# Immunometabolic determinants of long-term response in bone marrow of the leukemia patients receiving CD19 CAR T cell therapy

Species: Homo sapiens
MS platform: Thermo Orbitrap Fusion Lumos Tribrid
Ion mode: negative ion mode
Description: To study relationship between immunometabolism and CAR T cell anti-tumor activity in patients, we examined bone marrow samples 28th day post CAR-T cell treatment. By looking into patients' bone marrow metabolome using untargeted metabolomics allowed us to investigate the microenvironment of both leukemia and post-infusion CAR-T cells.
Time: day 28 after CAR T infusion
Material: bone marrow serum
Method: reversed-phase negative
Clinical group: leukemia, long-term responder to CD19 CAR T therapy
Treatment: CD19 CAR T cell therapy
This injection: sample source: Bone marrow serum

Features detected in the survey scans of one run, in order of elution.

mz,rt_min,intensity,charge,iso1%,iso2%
142.9466,14.88,5.2e5,-,-,-
202.9133,14.88,4.5e5,-,-,-
162.8392,14.88,3.5e5,-,-,-
160.8422,14.88,3.1e5,-,-,-
257.8193,14.88,2.6e5,-,-,-
255.8223,14.88,2.5e5,-,-,-
199.8050,14.88,2.0e5,-,-,-
266.9238,14.88,1.8e5,-,-,-
220.9240,14.88,1.8e5,-,-,-
162.8935,14.88,1.6e5,-,-,-
196.9412,14.89,9.6e5,-,-,-
248.9189,14.89,6.8e5,-,-,-
200.9332,14.89,6.6e5,-,-,-
188.9077,14.89,4.3e5,-,-,-
278.8741,14.89,3.5e5,-,-,-
171.9412,14.89,2.8e5,-,-,-
352.8746,14.89,2.1e5,-,-,-
170.8710,14.89,1.6e5,-,-,-
151.0708,14.91,6.7e5,-,-,-
152.1169,14.91,2.7e5,-,-,-
